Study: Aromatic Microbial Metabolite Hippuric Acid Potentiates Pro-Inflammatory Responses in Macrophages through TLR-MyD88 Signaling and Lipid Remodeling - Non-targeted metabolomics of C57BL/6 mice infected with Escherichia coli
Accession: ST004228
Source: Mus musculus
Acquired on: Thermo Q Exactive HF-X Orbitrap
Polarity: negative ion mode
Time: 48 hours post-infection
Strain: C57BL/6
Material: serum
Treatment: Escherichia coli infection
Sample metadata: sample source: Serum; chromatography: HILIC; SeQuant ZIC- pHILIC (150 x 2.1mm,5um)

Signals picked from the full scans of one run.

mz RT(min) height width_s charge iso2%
274.8725 10.68 1.4e6 32 - -
191.0199 10.68 1.0e6 15 - -
325.1845 10.68 2.2e5 38 - -
317.0992 10.68 2.1e5 7 - -
93.0346 10.70 3.2e6 16 - -
352.8499 10.70 3.1e5 32 - -
356.9997 10.72 7.5e5 9 - -
337.0001 10.72 6.4e5 9 - -
75.0087 10.73 5.9e5 73 - -
275.0888 10.73 5.3e5 8 1 -
358.9480 10.73 4.1e5 9 - -
416.9665 10.73 4.0e5 9 - -
378.9816 10.73 3.5e5 10 - -
96.9773 10.73 3.2e5 26 - -
414.9775 10.73 2.1e5 8 - -
96.9602 10.77 1.2e6 6 - -
87.0452 10.77 7.6e5 5 1 -
262.9631 10.77 4.4e5 16 - -
91.0221 10.79 2.0e6 9 - -
209.0304 10.79 1.5e6 18 1 -
172.9580 10.79 8.6e5 23 - -
350.8607 10.79 2.7e5 23 1 -
156.9461 10.81 1.4e6 11 - -
390.9818 10.81 4.1e5 14 1 -
191.0199 10.83 2.0e6 9 - -
165.0405 10.83 1.2e6 24 - -
313.0043 10.83 8.1e5 14 1 -
285.0730 10.83 5.1e5 9 1 -
303.0836 10.85 1.4e6 9 1 -
272.8834 10.85 1.3e6 23 - -
195.9059 10.85 1.2e6 25 1 4
168.9813 10.85 1.1e6 8 - -
401.0604 10.85 2.7e5 7 - -
273.8834 10.85 2.4e5 24 - -
114.9341 10.85 2.2e5 19 - -
184.9857 10.87 2.2e6 11 - -
117.9287 10.87 5.5e5 22 - -
192.9115 10.87 4.3e5 23 - -
143.1077 10.89 1.7e6 17 - -
156.9461 10.89 1.7e6 5 - -
101.0608 10.91 1.2e6 8 - -
146.0459 10.91 9.8e5 7 - -
190.0358 10.91 4.4e5 7 - -
366.9369 10.91 2.1e5 8 - -
184.9857 10.92 3.2e6 7 1 2
143.9156 10.92 7.0e5 23 - -
78.9591 10.94 1.7e6 6 - -
611.1459 10.94 1.5e6 8 1 7
667.0662 10.94 1.5e6 8 1 45
205.0354 10.94 6.4e5 10 1 -
226.9420 10.94 5.3e5 8 - -
305.0690 10.94 4.5e5 9 2 -
333.0289 10.94 4.1e5 9 2 -
289.0680 10.96 1.1e6 6 1 -
271.0574 10.96 3.6e5 6 - -
219.1756 10.98 3.0e6 9 - -
96.9601 10.98 2.0e6 6 - -
88.9881 10.98 9.4e5 7 - -
294.9156 10.98 3.6e5 37 - -
234.9236 11.00 2.9e6 7 - -
143.1077 11.00 1.7e6 7 - -
314.8901 11.00 1.1e6 5 - -
252.9342 11.00 1.0e6 6 - -
274.1411 11.00 6.1e5 8 1 -
330.9115 11.00 4.1e5 6 - -
312.9011 11.00 3.4e5 5 - -
294.8903 11.00 2.6e5 6 - -
302.1471 11.00 2.5e5 8 - -
394.8844 11.00 2.1e5 5 - -
196.9387 11.02 1.2e6 14 - -
272.9335 11.02 1.0e6 8 - -
372.9027 11.02 9.3e5 9 - -
360.9500 11.02 8.6e5 6 - -
334.8491 11.02 2.3e5 5 - -
84.0091 11.04 4.0e6 17 - -
78.9591 11.04 3.5e6 5 - -
93.0346 11.04 3.3e6 11 - -
91.0221 11.04 2.0e6 10 - -
176.9608 11.04 1.9e6 5 - -
392.8773 11.04 1.8e6 8 - -
94.9903 11.04 1.5e6 5 - -
157.1234 11.04 1.5e6 113 - -
374.8665 11.04 7.1e5 9 - -
85.0295 11.04 7.0e5 6 - -
550.8312 11.04 6.7e5 9 - -
111.0087 11.04 6.2e5 6 - -
448.8980 11.04 4.6e5 6 - -
272.8878 11.04 2.6e5 7 - -
138.0197 11.06 2.8e6 14 - -
726.7960 11.06 1.7e6 7 1 7
174.9513 11.06 8.7e5 11 - -
548.8673 11.06 8.2e5 9 - -
358.9068 11.06 7.3e5 8 - -
275.8821 11.06 6.2e5 7 - -
534.8710 11.06 2.9e5 10 - -
156.9509 11.06 2.5e5 6 - -
256.8715 11.06 2.3e5 7 - -
230.8765 11.06 2.1e5 9 - -
357.9103 11.06 2.0e5 9 - -
548.8547 11.08 6.4e5 10 1 18
76.9700 11.08 4.9e5 45 - -
174.9374 11.08 4.3e5 8 - -
282.9532 11.08 3.7e5 10 - -
174.9484 11.08 3.4e5 12 - -
87.7312 11.08 2.6e5 10 - -
724.8179 11.08 2.2e5 8 1 -
87.7321 11.08 2.1e5 9 - -
214.9368 11.09 4.0e6 21 1 14
88.9880 11.09 2.8e6 7 - -
115.0764 11.09 1.4e6 88 - -
372.8903 11.09 1.0e6 13 - -
106.9647 11.09 5.5e5 31 - -
878.8147 11.09 4.2e5 8 - -
194.9363 11.09 3.6e5 20 - -
407.8383 11.09 2.6e5 9 - -
111.0087 11.11 2.5e6 4 - -
138.9706 11.11 2.3e6 8 - -
85.0295 11.11 2.0e6 7 1 -
702.8502 11.11 8.6e5 8 - -
249.8849 11.11 5.9e5 11 - -
248.8871 11.11 5.8e5 9 - -
342.9392 11.11 2.4e5 7 - -
250.8825 11.11 2.3e5 45 - -
94.9903 11.13 2.4e6 11 - -
156.9422 11.13 3.2e5 18 - -
88.9880 11.15 2.6e6 4 - -
403.8323 11.15 3.1e5 6 - -
174.9492 11.15 2.8e5 15 - -
174.9663 11.15 2.5e5 11 - -
264.9426 11.17 2.7e6 9 - -
196.8853 11.17 6.0e5 18 - -
158.9504 11.17 3.9e5 103 - -
158.9253 11.17 2.6e5 26 - -
470.8700 11.17 2.5e5 15 - -
166.9751 11.19 1.3e6 8 - -
176.9263 11.19 2.5e5 9 - -
194.9488 11.19 2.2e5 11 - -
78.9590 11.21 4.0e6 4 - -
93.0345 11.21 3.2e6 9 - -
191.0144 11.21 8.3e5 15 - -
294.8935 11.21 5.4e5 10 - -
370.8915 11.21 4.8e5 9 - -
276.8423 11.21 3.0e5 7 - -
96.6826 11.21 2.6e5 7 - -
191.0402 11.21 2.5e5 13 - -
68.2319 11.21 2.5e5 18 - -
136.9400 11.21 2.4e5 9 - -
198.9275 11.21 2.0e5 13 - -
448.8885 11.23 1.9e6 16 - -
176.9168 11.23 1.7e6 12 - -
195.9268 11.23 1.7e6 12 - -
191.0145 11.23 8.8e5 7 - -
79.9574 11.23 6.0e5 11 - -
216.9094 11.23 5.1e5 9 - -
160.9390 11.23 3.7e5 12 - -
346.9024 11.23 2.8e5 7 - -
97.9594 11.24 1.6e6 10 - -
294.9934 11.24 3.8e5 13 - -
89.9257 11.24 3.8e5 9 - -
202.9497 11.24 3.3e5 12 - -
97.2387 11.24 2.7e5 7 - -
426.8113 11.24 2.6e5 8 - -
236.9349 11.24 2.6e5 10 - -
392.8611 11.24 2.5e5 7 - -
428.8069 11.24 2.4e5 6 - -
114.9962 11.24 2.4e5 7 - -
166.0512 11.24 2.3e5 286 - -
348.8153 11.24 2.2e5 4 - -
246.9395 11.26 2.2e6 10 1 33
87.0088 11.26 9.4e5 9 - -
344.9070 11.26 7.7e5 8 - -
147.0298 11.26 4.8e5 24 - -
90.9335 11.26 4.3e5 15 - -
106.9284 11.26 4.0e5 11 - -
95.0063 11.26 3.6e5 11 - -
328.8438 11.26 3.2e5 8 - -
194.9201 11.26 3.1e5 6 - -
118.9419 11.26 3.1e5 12 - -
422.9039 11.28 7.2e5 13 - -
212.9893 11.28 6.3e5 11 - -
234.9396 11.28 6.0e5 12 - -
470.8577 11.28 3.6e5 12 - -
132.9691 11.28 2.9e5 10 - -
198.9191 11.28 2.5e5 13 - -
85.0124 11.28 2.2e5 13 - -
131.9713 11.30 6.2e5 11 - -
366.9839 11.30 5.6e5 39 - -
174.9757 11.30 4.6e5 6 - -
624.8530 11.30 4.2e5 12 - -
294.9061 11.30 3.8e5 16 - -
230.9997 11.30 3.7e5 12 - -
191.0416 11.30 3.7e5 6 - -
112.0120 11.30 3.2e5 19 - -
314.8806 11.30 2.8e5 19 - -
194.9499 11.30 2.1e5 8 - -
174.9592 11.32 3.4e6 4 1 -
91.0221 11.32 2.1e6 16 - -
194.9310 11.32 1.2e6 11 - -
174.9619 11.32 1.2e6 4 1 -
191.0239 11.32 9.2e5 15 - -
